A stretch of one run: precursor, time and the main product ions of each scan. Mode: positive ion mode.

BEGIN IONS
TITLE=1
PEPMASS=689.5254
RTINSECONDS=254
689.5295 999
184.0737 258
671.4541 83
629.3315 54
631.4069 27
195.0296 22
86.0977 15
END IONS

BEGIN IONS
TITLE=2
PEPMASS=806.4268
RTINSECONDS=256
806.4247 999
612.1814 100
59.0630 38
184.0739 21
59.0759 12
END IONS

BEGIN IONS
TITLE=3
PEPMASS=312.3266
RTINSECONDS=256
118.0873 999
312.3255 687
183.0987 76
116.9688 54
59.0728 50
58.0683 33
58.0817 31
277.2256 31
END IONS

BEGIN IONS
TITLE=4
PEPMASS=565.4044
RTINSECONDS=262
371.0547 999
195.0361 288
329.0072 163
310.9954 58
116.9685 42
268.9485 31
END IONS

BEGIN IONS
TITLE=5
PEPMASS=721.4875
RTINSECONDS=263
721.4944 999
285.1513 73
661.2501 69
184.0774 24
579.4383 14
451.2153 13
END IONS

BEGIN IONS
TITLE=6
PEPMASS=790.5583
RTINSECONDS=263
790.5502 999
772.5567 339
184.0724 240
756.5577 173
754.5480 64
756.5948 40
185.0711 20
759.4960 16
702.4821 15
637.3981 15
END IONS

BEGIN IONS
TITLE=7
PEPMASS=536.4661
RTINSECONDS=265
536.4677 999
281.0536 140
503.1052 104
326.9662 71
195.0347 65
415.0448 44
478.2038 43
476.1991 31
297.2086 25
519.1360 24
265.0203 23
453.2134 23
441.1179 22
429.0895 22
476.1776 16
450.1989 15
441.1312 15
85.0295 13
478.1877 12
111.1210 11
519.2099 8
435.2330 7
413.0972 7
399.0441 7
85.1040 7
END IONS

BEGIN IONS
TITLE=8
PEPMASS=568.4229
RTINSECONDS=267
568.4293 999
476.3625 209
510.2940 137
519.1348 92
283.2003 68
414.3266 41
237.1657 39
195.0367 35
196.0367 28
157.0991 25
175.1464 13
155.0865 13
135.1157 12
374.0562 10
233.1380 8
194.1207 7
180.0897 7
170.1210 7
END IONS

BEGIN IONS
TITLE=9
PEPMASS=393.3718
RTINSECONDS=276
149.0232 999
393.3765 503
109.1034 251
376.2701 207
67.0565 131
148.8888 130
217.0144 118
195.0429 112
167.0381 104
150.0266 98
232.9817 82
57.0718 40
END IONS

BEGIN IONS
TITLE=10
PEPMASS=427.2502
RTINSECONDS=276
427.2541 999
232.9867 541
247.0608 169
217.0231 158
205.0321 115
178.9994 54
END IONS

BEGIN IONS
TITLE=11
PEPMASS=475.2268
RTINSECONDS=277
419.1660 999
418.1621 569
475.2294 486
417.1713 133
165.0315 100
147.0189 68
362.0956 66
148.0223 63
363.1042 50
END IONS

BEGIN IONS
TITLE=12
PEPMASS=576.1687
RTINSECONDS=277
479.0782 999
576.1726 939
520.1102 899
463.0453 528
299.0251 141
315.0568 73
326.9997 49
END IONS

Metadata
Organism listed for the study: Homo sapiens/Rattus norvegicus
Method: QTOF positive mode
Title: Metabolomics Workbench ST000661 - GNPS - CHOICE clinical weight loss study
Accession: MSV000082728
